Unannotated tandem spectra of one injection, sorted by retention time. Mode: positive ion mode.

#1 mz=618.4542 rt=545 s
-----
(117.088, 100)
(175.131, 65)
(173.150, 64)
(115.108, 64)
(233.173, 63)
(291.215, 16)
(115.074, 14)
(116.113, 14)
(101.095, 10)
(174.154, 9)
(231.192, 8)
(407.296, 8)
(465.336, 8)
(234.167, 7)
(99.078, 7)
(235.180, 6)
(173.124, 5)
(581.429, 5)
-----

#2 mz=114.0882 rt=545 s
-----
(114.090, 100)
(97.064, 20)
(96.078, 14)
-----

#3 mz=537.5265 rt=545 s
-----
(537.529, 100)
(282.275, 83)
(489.805, 35)
(283.279, 34)
(409.795, 28)
(471.793, 26)
(408.785, 23)
(274.793, 22)
(273.800, 22)
(299.317, 20)
(228.119, 18)
(318.789, 18)
(513.022, 15)
(312.799, 14)
(490.806, 13)
(314.832, 12)
(289.796, 12)
(284.273, 12)
-----

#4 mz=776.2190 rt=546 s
-----
(355.068, 100)
(371.100, 62)
(281.051, 39)
(445.119, 32)
(299.059, 30)
(297.081, 29)
(429.085, 29)
(285.006, 28)
(223.062, 27)
(266.997, 24)
(430.089, 21)
(503.106, 21)
(341.016, 18)
(372.102, 17)
(283.047, 14)
(356.069, 14)
(357.067, 13)
(265.017, 12)
-----

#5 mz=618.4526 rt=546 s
-----
(173.152, 100)
(117.090, 79)
(175.130, 78)
(115.110, 59)
(233.172, 38)
(101.093, 27)
(291.212, 22)
(157.122, 20)
(234.176, 18)
(115.073, 16)
(174.156, 11)
(349.254, 11)
(407.325, 10)
(248.933, 9)
(118.093, 9)
(251.183, 7)
(465.341, 7)
(426.326, 7)
-----

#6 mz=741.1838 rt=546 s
-----
(299.059, 100)
(503.101, 58)
(281.048, 38)
(341.019, 27)
(355.072, 26)
(300.057, 25)
(359.025, 23)
(415.036, 23)
(504.119, 21)
(429.080, 20)
(147.067, 17)
(282.050, 17)
(225.039, 15)
(505.101, 15)
(221.086, 14)
(301.052, 11)
(207.031, 11)
(326.949, 11)
-----

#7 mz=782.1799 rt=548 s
-----
(782.184, 100)
(356.078, 39)
(357.070, 27)
(281.055, 25)
(371.103, 24)
(373.097, 18)
(223.069, 16)
(283.054, 15)
(372.106, 13)
(375.096, 13)
(230.995, 12)
(291.214, 12)
(419.228, 12)
(239.094, 12)
(402.348, 12)
(641.445, 12)
(159.136, 11)
(268.019, 10)
-----

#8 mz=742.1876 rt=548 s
-----
(299.059, 100)
(503.109, 59)
(341.023, 48)
(355.068, 44)
(505.099, 43)
(281.051, 42)
(504.109, 41)
(429.105, 40)
(239.091, 33)
(282.053, 29)
(326.958, 25)
(149.046, 24)
(225.040, 23)
(430.099, 21)
(416.053, 20)
(342.031, 18)
(683.604, 17)
(162.876, 17)
-----

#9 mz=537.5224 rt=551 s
-----
(282.278, 100)
(489.800, 38)
(471.792, 32)
(453.785, 22)
(318.788, 20)
(363.794, 18)
(281.292, 16)
(299.309, 15)
(274.801, 14)
(408.796, 14)
(172.858, 13)
(253.033, 12)
(307.796, 11)
(290.800, 10)
(339.121, 10)
(190.000, 9)
(497.322, 9)
(244.824, 9)
-----

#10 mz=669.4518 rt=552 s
-----
(173.153, 100)
(666.991, 96)
(667.492, 79)
(301.225, 51)
(545.364, 43)
(311.213, 43)
(601.825, 42)
(643.610, 39)
(523.383, 38)
(658.473, 38)
(405.344, 35)
(281.120, 34)
(423.112, 32)
(317.178, 32)
(491.208, 30)
(101.092, 29)
(157.127, 29)
(299.171, 29)
-----

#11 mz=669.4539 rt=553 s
-----
(666.980, 100)
(667.479, 71)
(115.110, 60)
(173.149, 57)
(301.220, 39)
(204.149, 37)
(231.194, 28)
(561.350, 27)
(311.312, 24)
(623.442, 23)
(204.918, 23)
(459.195, 21)
(428.304, 19)
(99.078, 19)
(291.217, 17)
(173.130, 17)
(635.732, 17)
(503.398, 17)
-----

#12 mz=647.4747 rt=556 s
-----
(173.151, 100)
(117.088, 93)
(233.174, 92)
(175.132, 89)
(115.109, 60)
(349.255, 26)
(231.189, 25)
(116.115, 21)
(174.157, 21)
(176.143, 18)
(99.079, 16)
(291.214, 14)
(115.067, 11)
(407.307, 9)
(645.486, 9)
(647.465, 8)
(101.095, 8)
(116.074, 8)
-----

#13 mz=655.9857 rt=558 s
-----
(173.151, 100)
(115.109, 96)
(231.199, 42)
(117.087, 39)
(347.283, 36)
(175.130, 35)
(174.154, 35)
(233.173, 25)
(272.207, 25)
(427.303, 21)
(159.136, 21)
(214.156, 21)
(289.238, 20)
(311.220, 16)
(371.238, 15)
(369.263, 15)
(133.086, 15)
(116.115, 13)
-----

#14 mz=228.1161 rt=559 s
-----
(228.119, 100)
(143.956, 11)
(137.130, 10)
(182.954, 9)
(200.969, 7)
(117.042, 7)
-----

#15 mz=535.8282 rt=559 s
-----
(282.276, 100)
(489.804, 73)
(471.793, 50)
(408.787, 40)
(299.302, 33)
(512.814, 26)
(363.790, 22)
(319.790, 21)
(318.789, 19)
(272.805, 18)
(274.800, 17)
(371.169, 17)
(426.796, 17)
(172.867, 16)
(453.793, 15)
(281.302, 13)
(513.831, 13)
(409.800, 13)
-----

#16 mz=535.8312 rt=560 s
-----
(282.278, 100)
(471.795, 61)
(489.803, 59)
(363.789, 43)
(274.798, 42)
(318.796, 42)
(283.281, 40)
(299.302, 40)
(172.859, 24)
(273.792, 23)
(453.786, 21)
(426.792, 20)
(472.800, 19)
(381.797, 19)
(319.807, 19)
(191.870, 18)
(215.794, 18)
(318.924, 18)
-----

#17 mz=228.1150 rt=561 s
-----
(228.118, 100)
(138.971, 26)
(163.959, 19)
(107.079, 15)
(168.060, 14)
(116.969, 5)
-----

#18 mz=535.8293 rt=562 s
-----
(489.809, 100)
(471.792, 86)
(282.275, 74)
(408.784, 63)
(453.794, 48)
(363.790, 44)
(512.814, 44)
(281.290, 43)
(272.811, 40)
(351.269, 40)
(318.796, 39)
(361.791, 36)
(299.293, 31)
(481.258, 29)
(153.142, 29)
(309.122, 28)
(424.794, 26)
(510.819, 25)
-----

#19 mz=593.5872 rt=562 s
-----
(310.308, 100)
(327.337, 55)
(309.323, 41)
(311.309, 23)
(590.081, 22)
(314.747, 20)
(277.174, 18)
(339.299, 15)
(375.358, 14)
(448.871, 14)
(513.273, 13)
(303.203, 10)
(175.106, 10)
(591.415, 9)
(490.034, 9)
(435.351, 9)
(515.405, 9)
(165.065, 9)
-----

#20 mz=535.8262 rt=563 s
-----
(489.805, 100)
(282.278, 40)
(318.789, 34)
(274.803, 33)
(363.788, 28)
(471.790, 27)
(316.797, 24)
(364.788, 23)
(281.291, 22)
(426.796, 20)
(283.277, 19)
(465.786, 19)
(408.789, 16)
(273.793, 15)
(381.814, 15)
(453.786, 14)
(507.822, 14)
(490.796, 14)
-----

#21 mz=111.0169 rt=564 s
-----
(100.010, 100)
(108.996, 85)
(97.953, 72)
-----

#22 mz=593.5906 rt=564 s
-----
(593.589, 100)
(310.307, 84)
(309.326, 27)
(311.311, 22)
(328.340, 9)
(327.338, 8)
(338.339, 7)
(356.074, 6)
(591.049, 6)
(591.408, 6)
(551.621, 5)
(331.242, 5)
(101.067, 5)
(264.124, 5)
(297.077, 5)
(434.300, 5)
(590.406, 5)
(474.700, 5)
-----

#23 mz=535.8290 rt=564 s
-----
(282.274, 100)
(408.783, 83)
(489.807, 78)
(318.797, 67)
(363.786, 65)
(381.806, 49)
(471.798, 46)
(274.796, 45)
(453.788, 44)
(316.797, 37)
(319.800, 34)
(451.807, 32)
(491.810, 28)
(361.790, 26)
(469.799, 26)
(406.788, 26)
(455.773, 24)
(308.801, 22)
-----

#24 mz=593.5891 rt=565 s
-----
(593.596, 100)
(310.308, 67)
(327.333, 24)
(309.326, 19)
(311.307, 13)
(590.715, 7)
(328.335, 6)
(573.393, 5)
(286.301, 5)
(266.255, 5)
(356.968, 5)
(437.966, 4)
(512.735, 4)
(501.697, 4)
(410.007, 4)
(533.081, 4)
(546.711, 4)
(553.414, 4)
-----

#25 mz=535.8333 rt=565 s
-----
(489.800, 100)
(471.800, 91)
(282.276, 83)
(336.800, 50)
(379.789, 46)
(487.807, 35)
(318.792, 29)
(408.785, 28)
(228.120, 27)
(453.779, 27)
(200.867, 23)
(381.797, 22)
(406.795, 20)
(363.899, 20)
(465.773, 19)
(507.816, 18)
(490.813, 18)
(283.278, 18)
-----

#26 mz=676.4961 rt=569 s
-----
(117.089, 100)
(115.110, 85)
(175.131, 69)
(173.152, 65)
(523.378, 22)
(291.215, 17)
(174.157, 14)
(439.194, 14)
(545.853, 14)
(251.235, 12)
(189.141, 12)
(97.063, 12)
(176.139, 11)
(349.259, 11)
(663.452, 10)
(99.082, 10)
(261.199, 10)
(118.092, 10)
-----

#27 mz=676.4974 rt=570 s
-----
(117.090, 100)
(173.153, 61)
(115.109, 48)
(233.172, 37)
(407.296, 16)
(174.154, 15)
(291.210, 13)
(99.076, 12)
(175.133, 12)
(231.196, 10)
(349.257, 10)
(339.961, 8)
(426.306, 7)
(230.121, 6)
(495.260, 6)
(658.472, 6)
(173.108, 5)
(263.127, 5)
-----

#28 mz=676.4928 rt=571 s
-----
(173.149, 100)
(175.129, 58)
(233.174, 35)
(117.090, 25)
(115.107, 18)
(253.214, 15)
(118.093, 14)
(174.152, 13)
(281.248, 12)
(350.274, 12)
(291.218, 12)
(101.094, 12)
(115.092, 11)
(254.274, 11)
(465.330, 10)
(367.259, 10)
(435.306, 10)
(587.969, 9)
-----

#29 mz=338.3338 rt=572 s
-----
(338.334, 100)
(128.104, 25)
(156.132, 20)
(254.247, 20)
(260.036, 18)
(171.047, 18)
(298.023, 15)
(262.046, 12)
(303.311, 11)
(321.298, 9)
(181.156, 4)
-----

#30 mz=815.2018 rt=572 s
-----
(355.071, 100)
(299.060, 74)
(357.071, 43)
(356.072, 41)
(429.091, 38)
(577.132, 22)
(286.015, 21)
(281.051, 21)
(223.079, 20)
(430.091, 19)
(326.967, 18)
(239.096, 16)
(504.102, 15)
(543.427, 15)
(300.057, 14)
(384.949, 13)
(225.037, 13)
(108.985, 13)
-----

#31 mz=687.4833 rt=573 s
-----
(173.150, 100)
(115.109, 71)
(429.275, 53)
(117.088, 36)
(214.154, 33)
(282.279, 31)
(487.319, 29)
(298.744, 28)
(389.241, 26)
(563.393, 25)
(233.163, 24)
(679.463, 22)
(116.113, 21)
(175.148, 21)
(638.825, 21)
(231.186, 20)
(554.410, 20)
(186.126, 19)
-----

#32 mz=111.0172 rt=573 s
-----
(78.996, 100)
(88.993, 47)
(92.901, 16)
(109.096, 16)
-----

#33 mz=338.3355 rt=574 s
-----
(338.341, 100)
(257.094, 25)
(223.200, 24)
(296.029, 23)
(135.120, 21)
(186.117, 16)
(303.293, 13)
(336.323, 12)
-----

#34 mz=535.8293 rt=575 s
-----
(471.795, 100)
(489.807, 99)
(282.277, 67)
(363.788, 52)
(453.779, 43)
(408.786, 39)
(318.794, 37)
(274.797, 35)
(319.802, 25)
(490.816, 23)
(334.813, 22)
(487.812, 19)
(512.824, 18)
(379.783, 17)
(262.053, 17)
(469.831, 17)
(471.740, 16)
(217.805, 16)
-----

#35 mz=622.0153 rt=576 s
-----
(262.991, 100)
(351.953, 84)
(354.929, 76)
(247.208, 73)
(600.016, 72)
(602.040, 71)
(189.107, 64)
(345.123, 64)
(577.982, 64)
(505.339, 63)
(336.942, 61)
(539.989, 60)
(581.316, 60)
(176.117, 58)
(322.941, 58)
(477.172, 58)
(398.914, 55)
(395.960, 54)
-----

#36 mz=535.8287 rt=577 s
-----
(489.805, 100)
(471.795, 95)
(453.779, 79)
(318.789, 75)
(408.792, 62)
(363.789, 56)
(282.276, 43)
(487.806, 39)
(299.306, 33)
(319.800, 32)
(336.799, 32)
(281.289, 26)
(274.799, 26)
(291.814, 25)
(283.278, 23)
(488.817, 22)
(98.070, 22)
(200.870, 22)
-----

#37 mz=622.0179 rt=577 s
-----
(622.022, 100)
(558.028, 23)
(415.218, 21)
(582.975, 20)
(229.014, 18)
(177.101, 18)
(540.052, 17)
(299.259, 15)
(221.187, 15)
(413.989, 14)
(620.448, 14)
(384.382, 13)
(619.502, 13)
(603.071, 13)
(304.892, 13)
(281.255, 13)
(476.992, 12)
(430.304, 12)
-----

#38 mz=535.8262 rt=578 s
-----
(489.805, 100)
(471.796, 62)
(318.790, 54)
(408.782, 52)
(282.277, 50)
(453.783, 43)
(274.798, 39)
(336.801, 37)
(363.787, 21)
(299.302, 21)
(283.281, 18)
(379.779, 17)
(512.823, 17)
(318.822, 14)
(305.778, 13)
(318.887, 13)
(472.813, 13)
(273.792, 13)
-----

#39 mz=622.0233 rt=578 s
-----
(622.024, 100)
(224.993, 22)
(245.198, 18)
(101.092, 17)
(154.100, 16)
(533.381, 16)
(476.004, 16)
(200.011, 16)
(423.938, 16)
(243.880, 15)
(98.980, 15)
(232.925, 15)
(228.121, 15)
(262.853, 15)
(574.953, 15)
(563.375, 14)
(575.085, 14)
(558.010, 14)
-----

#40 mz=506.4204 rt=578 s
-----
(265.191, 100)
(127.146, 71)
(447.401, 67)
(282.272, 32)
(150.985, 32)
(299.300, 29)
(183.205, 28)
(467.057, 27)
(82.991, 26)
(393.752, 24)
(242.033, 23)
(282.908, 23)
(113.135, 23)
(225.228, 23)
(306.214, 23)
(306.050, 22)
(206.138, 20)
(184.203, 20)
-----

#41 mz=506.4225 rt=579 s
-----
(254.251, 100)
(183.211, 98)
(113.129, 78)
(282.269, 75)
(265.174, 74)
(239.237, 65)
(402.968, 50)
(226.215, 50)
(111.070, 45)
(447.398, 45)
(99.111, 43)
(253.267, 39)
(424.172, 38)
(420.948, 37)
(123.092, 35)
(377.813, 35)
(395.812, 35)
(147.099, 34)
-----

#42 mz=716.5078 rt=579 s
-----
(173.150, 100)
(117.088, 82)
(115.111, 69)
(233.172, 47)
(243.175, 40)
(214.154, 33)
(231.190, 27)
(116.111, 22)
(81.033, 21)
(175.133, 19)
(174.153, 18)
(369.266, 18)
(427.293, 18)
(543.379, 17)
(101.095, 16)
(347.279, 16)
(185.130, 16)
(255.160, 16)
-----

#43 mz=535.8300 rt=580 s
-----
(489.806, 100)
(282.275, 51)
(363.787, 47)
(318.794, 41)
(453.789, 37)
(274.798, 35)
(379.786, 32)
(408.783, 32)
(409.791, 30)
(471.790, 26)
(381.806, 25)
(281.292, 19)
(506.581, 18)
(319.786, 15)
(469.798, 15)
(319.804, 13)
(424.807, 13)
(499.371, 12)
-----

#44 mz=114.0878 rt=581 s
-----
(114.090, 100)
(75.945, 17)
(93.950, 5)
-----

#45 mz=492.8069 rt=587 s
-----
(471.796, 100)
(318.790, 71)
(270.312, 60)
(489.800, 33)
(273.795, 30)
(381.829, 26)
(269.309, 22)
(397.787, 21)
(303.825, 21)
(228.118, 20)
(465.771, 20)
(105.070, 20)
(487.811, 20)
(246.809, 18)
(322.844, 18)
(406.791, 18)
(190.870, 17)
(201.857, 16)
-----

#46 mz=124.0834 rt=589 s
-----
(124.085, 100)
(84.043, 1)
(105.953, 1)
-----

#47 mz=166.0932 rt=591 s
-----
(166.096, 100)
(124.085, 50)
(125.077, 27)
(111.043, 18)
(103.957, 10)
(148.083, 10)
(150.059, 4)
-----

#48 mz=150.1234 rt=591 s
-----
(150.124, 100)
(91.053, 28)
(92.051, 21)
-----

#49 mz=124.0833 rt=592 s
-----
(124.085, 100)
(107.056, 1)
-----

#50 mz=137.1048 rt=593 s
-----
(137.106, 100)
(79.017, 21)
(84.933, 20)
(118.975, 20)
-----

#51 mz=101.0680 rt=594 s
-----
(101.068, 100)
(92.005, 22)
-----

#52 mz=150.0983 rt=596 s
-----
(150.100, 100)
(123.086, 29)
(108.083, 28)
(109.069, 27)
(110.085, 24)
(82.943, 22)
(132.079, 22)
(119.083, 17)
-----

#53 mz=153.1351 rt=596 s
-----
(153.137, 100)
(113.070, 2)
(107.048, 2)
(110.084, 2)
(137.063, 2)
-----

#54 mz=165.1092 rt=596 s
-----
(165.108, 100)
(148.084, 28)
(124.083, 12)
(125.085, 9)
(107.060, 8)
(125.071, 7)
(122.095, 7)
(118.970, 6)
(155.970, 6)
(123.088, 5)
(149.082, 5)
-----

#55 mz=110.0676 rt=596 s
-----
(110.070, 100)
(78.994, 8)
-----

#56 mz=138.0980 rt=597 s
-----
(138.101, 100)
(121.072, 16)
(111.087, 8)
(80.946, 7)
(97.071, 7)
(124.961, 5)
-----

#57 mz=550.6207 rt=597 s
-----
(550.626, 100)
(298.341, 11)
(415.849, 5)
(485.837, 5)
(548.622, 4)
(411.212, 4)
(430.907, 4)
(288.855, 4)
(486.261, 3)
(356.895, 3)
(324.158, 3)
(106.951, 3)
(430.943, 3)
(140.956, 3)
(149.018, 3)
(290.906, 3)
(420.875, 3)
(409.800, 2)
-----

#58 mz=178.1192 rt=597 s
-----
(119.049, 100)
(120.063, 98)
(121.035, 88)
(161.094, 83)
(162.100, 76)
(138.103, 67)
(137.087, 50)
(138.984, 23)
-----

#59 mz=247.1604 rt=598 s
-----
(124.085, 100)
(125.090, 11)
(148.084, 8)
(203.125, 6)
(123.094, 5)
(172.865, 4)
(230.884, 4)
(145.972, 4)
(219.903, 4)
(113.882, 4)
(218.135, 4)
(228.119, 3)
(136.873, 3)
(223.963, 3)
-----

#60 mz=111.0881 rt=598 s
-----
(111.089, 100)
(98.960, 31)
(100.013, 25)
(109.016, 23)
(78.996, 21)
(89.002, 13)
(91.010, 12)
(97.007, 12)
(87.999, 9)
(102.959, 8)
(92.976, 4)
-----

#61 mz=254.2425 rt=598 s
-----
(212.234, 100)
(195.212, 85)
(211.947, 67)
(231.904, 52)
(187.029, 45)
(247.967, 45)
(168.124, 43)
(238.948, 40)
(236.870, 37)
(250.905, 36)
(195.990, 36)
(178.983, 33)
(252.195, 32)
(109.099, 32)
(213.097, 32)
(224.114, 31)
(242.882, 24)
(232.916, 23)
-----

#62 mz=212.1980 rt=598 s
-----
(212.200, 100)
(195.129, 20)
(165.138, 20)
(202.966, 17)
(170.192, 15)
(154.983, 14)
(169.110, 13)
(170.960, 13)
(185.023, 9)
(187.986, 9)
(172.971, 6)
(130.927, 3)
-----

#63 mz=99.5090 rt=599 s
-----
(87.002, 100)
(97.007, 88)
(88.001, 83)
(98.000, 54)
(78.997, 30)
(89.003, 23)
(90.008, 23)
(92.001, 14)
(74.934, 13)
(97.954, 13)
(91.006, 12)
(87.053, 12)
(83.995, 9)
-----

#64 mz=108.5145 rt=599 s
-----
(96.007, 100)
(98.012, 77)
(100.940, 35)
(89.007, 31)
(99.946, 31)
(87.001, 30)
(78.000, 30)
(89.950, 22)
(95.952, 20)
-----

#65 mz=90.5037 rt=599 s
-----
(88.003, 100)
(87.003, 70)
(83.995, 22)
(79.992, 20)
(78.997, 17)
(81.935, 15)
(85.065, 13)
-----

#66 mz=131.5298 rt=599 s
-----
(111.020, 100)
(112.017, 78)
(90.904, 76)
(119.014, 68)
(126.969, 65)
(114.016, 43)
(113.059, 42)
(97.009, 40)
(87.001, 38)
(113.963, 36)
(115.961, 36)
(120.962, 29)
(120.977, 27)
(116.968, 24)
(121.966, 22)
(100.007, 13)
(102.962, 12)
-----

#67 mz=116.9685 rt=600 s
-----
(116.970, 100)
(108.960, 34)
(92.947, 22)
(74.934, 19)
(106.968, 19)
(98.957, 16)
(94.946, 13)
-----

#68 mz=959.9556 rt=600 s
-----
(706.165, 100)
(644.799, 95)
(236.843, 93)
(920.951, 87)
(374.725, 86)
(892.457, 84)
(238.016, 83)
(202.862, 78)
(306.894, 74)
(746.639, 74)
(354.172, 70)
(613.093, 68)
(953.011, 68)
(840.507, 67)
(530.366, 66)
(898.409, 66)
(268.911, 65)
(607.315, 65)
-----

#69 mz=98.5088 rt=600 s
-----
(87.002, 100)
(90.004, 20)
(78.998, 17)
(96.006, 13)
(88.000, 12)
(77.996, 9)
(82.993, 8)
(88.022, 8)
(79.023, 7)
(88.933, 7)
(88.954, 6)
(89.947, 5)
-----

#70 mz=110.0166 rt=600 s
-----
(110.018, 100)
(99.011, 40)
(87.003, 38)
(96.007, 9)
(77.997, 7)
(88.000, 6)
(90.006, 6)
(82.994, 4)
(89.008, 4)
(97.008, 3)
(78.010, 3)
(90.948, 2)
(99.949, 2)
(99.989, 2)
(81.936, 2)
(98.014, 2)
(86.004, 2)
-----

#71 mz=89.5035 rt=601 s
-----
(87.002, 100)
(88.003, 23)
(77.997, 23)
(83.994, 4)
(86.003, 3)
(81.934, 3)
-----

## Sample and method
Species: Homo sapiens
Instrument: maXis
Preparation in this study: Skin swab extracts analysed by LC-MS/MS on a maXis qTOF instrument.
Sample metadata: material: skin swab extract
Data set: skin swabs
MassIVE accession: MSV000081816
